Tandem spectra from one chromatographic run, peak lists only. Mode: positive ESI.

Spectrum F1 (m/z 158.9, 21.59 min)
m/z 57.0, 166 / 57.9, 951 / 58.1, 726 / 59.9, 506 / 61.0, 1415 / 61.9, 163 / 62.0, 526 / 63.0, 798 / 64.0, 5595 / 66.0, 263 / 70.1, 139 / 78.0, 242 / 79.0, 9999 / 80.0, 313 / 81.0, 640 / 100.1, 294 / 105.9, 142 / 119.9, 671 / 120.9, 638 / 122.9, 149 / 135.9, 434 / 137.9, 240

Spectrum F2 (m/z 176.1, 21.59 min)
m/z 55.9, 1535 / 56.9, 2790 / 57.9, 1920 / 59.9, 870 / 61.0, 790 / 64.0, 746 / 72.9, 2734 / 79.0, 4697 / 94.9, 592 / 100.9, 846 / 101.0, 9184 / 101.9, 2300 / 102.0, 623 / 102.9, 2301 / 118.9, 1027 / 119.9, 920 / 120.9, 603 / 121.9, 598 / 132.9, 1379 / 133.0, 522 / 135.0, 9999 / 135.9, 999

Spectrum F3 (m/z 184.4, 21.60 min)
m/z 56.0, 464 / 57.9, 965 / 61.0, 623 / 63.0, 446 / 72.9, 474 / 79.0, 2298 / 85.0, 597 / 101.0, 463 / 102.9, 1095 / 103.0, 1319 / 103.9, 457 / 104.9, 659 / 104.9, 740 / 108.0, 1230 / 119.0, 1081 / 130.9, 1787 / 135.9, 879 / 174.0, 9999 / 175.0, 1013 / 176.0, 541 / 179.0, 563 / 182.0, 632

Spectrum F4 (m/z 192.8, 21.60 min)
m/z 56.0, 951 / 57.1, 403 / 61.0, 507 / 70.1, 2303 / 72.9, 659 / 79.0, 343 / 84.1, 324 / 86.1, 448 / 87.1, 598 / 100.1, 9999 / 100.9, 560 / 101.1, 289 / 108.0, 668 / 114.1, 3020 / 118.9, 979 / 119.9, 290 / 134.0, 260 / 152.0, 1488 / 174.0, 349 / 175.0, 436 / 176.0, 563 / 190.0, 989

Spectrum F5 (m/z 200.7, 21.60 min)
m/z 56.0, 1581 / 57.9, 6035 / 59.9, 1971 / 70.1, 1758 / 71.1, 1124 / 72.9, 1961 / 79.0, 2846 / 100.1, 6044 / 101.1, 5244 / 105.9, 1830 / 114.1, 1882 / 115.1, 1230 / 119.9, 4475 / 120.9, 6161 / 121.9, 1705 / 122.9, 2424 / 135.9, 9999 / 137.9, 5126 / 164.0, 4423 / 165.9, 1677 / 197.1, 9716 / 198.1, 8359

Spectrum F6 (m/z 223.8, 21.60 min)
m/z 61.0, 2571 / 62.0, 3379 / 79.0, 2556 / 100.1, 1897 / 103.0, 5995 / 127.0, 1280 / 128.0, 4924 / 128.9, 1583 / 131.0, 2534 / 132.9, 1023 / 135.0, 1920 / 135.9, 1330 / 141.9, 1402 / 143.0, 9999 / 147.0, 4558 / 150.9, 1117 / 175.0, 1112 / 191.9, 880 / 196.1, 5048 / 206.0, 1969 / 220.0, 874 / 221.0, 1224

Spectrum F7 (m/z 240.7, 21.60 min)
m/z 57.1, 227 / 58.1, 9999 / 59.1, 257 / 67.1, 333 / 69.1, 166 / 79.1, 493 / 81.1, 2575 / 84.1, 835 / 86.0, 283 / 95.1, 503 / 123.1, 2795 / 124.1, 224 / 140.1, 802 / 149.0, 1747 / 150.0, 257 / 151.0, 366 / 164.0, 2329 / 165.0, 336 / 166.0, 374 / 168.9, 224 / 196.1, 899 / 218.0, 876

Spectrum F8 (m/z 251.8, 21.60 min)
m/z 100.1, 900 / 119.9, 3366 / 120.9, 1842 / 121.9, 1512 / 122.9, 835 / 125.0, 608 / 134.9, 5629 / 136.9, 1136 / 153.9, 5117 / 155.9, 3889 / 157.9, 1473 / 168.9, 6191 / 170.9, 9999 / 172.9, 5439 / 174.0, 1669 / 174.9, 1523 / 196.1, 5410 / 218.0, 5283 / 219.0, 992 / 220.0, 709 / 234.0, 1855 / 252.0, 939

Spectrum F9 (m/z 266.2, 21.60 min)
m/z 61.0, 785 / 79.0, 1366 / 100.1, 1763 / 100.9, 1053 / 101.9, 1385 / 117.0, 894 / 118.9, 3784 / 133.9, 4648 / 134.9, 2418 / 136.9, 874 / 137.0, 950 / 151.9, 710 / 180.0, 770 / 181.0, 684 / 191.9, 671 / 195.9, 1888 / 196.1, 9999 / 197.0, 861 / 197.1, 732 / 250.0, 2842 / 252.0, 2517 / 254.0, 963

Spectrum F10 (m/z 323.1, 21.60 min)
m/z 99.0, 1124 / 100.1, 1172 / 114.1, 805 / 149.0, 776 / 152.9, 1888 / 154.9, 710 / 164.0, 3884 / 170.9, 3410 / 172.9, 2297 / 180.0, 1920 / 196.1, 9999 / 197.1, 760 / 218.0, 3235 / 230.9, 807 / 234.0, 2079 / 242.0, 867 / 250.0, 3415 / 252.0, 6244 / 254.0, 2411 / 295.3, 1302 / 296.0, 691 / 312.3, 2484

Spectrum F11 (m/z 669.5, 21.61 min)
m/z 196.1, 9999 / 197.1, 651 / 198.1, 406 / 218.0, 1337 / 234.0, 2278 / 236.0, 251 / 250.0, 456 / 252.0, 730 / 254.0, 334 / 296.0, 318 / 391.1, 1355 / 413.1, 1881 / 414.1, 523 / 415.1, 492 / 429.1, 853 / 445.0, 969 / 447.0, 1200 / 449.0, 550 / 481.4, 1457 / 482.4, 474 / 608.1, 344 / 624.1, 229

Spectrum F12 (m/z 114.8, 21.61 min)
m/z 55.9, 2695 / 57.9, 4802 / 59.9, 1972 / 61.0, 1196 / 62.0, 2132 / 63.0, 9999 / 71.0, 1407 / 71.9, 640 / 72.9, 3120 / 74.0, 2175 / 74.5, 3728 / 75.0, 3174 / 78.0, 1153 / 82.0, 4858 / 82.5, 6254 / 83.0, 1229 / 83.5, 713 / 85.0, 1639 / 86.0, 746 / 90.0, 792 / 102.0, 1495 / 103.0, 1396

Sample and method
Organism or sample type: Brachypodium distachyon
Mass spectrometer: TripleTOF 6600
Preparation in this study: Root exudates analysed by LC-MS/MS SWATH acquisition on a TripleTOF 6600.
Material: root exudate
Method: LC-MS/MS SWATH, TripleTOF 6600
Data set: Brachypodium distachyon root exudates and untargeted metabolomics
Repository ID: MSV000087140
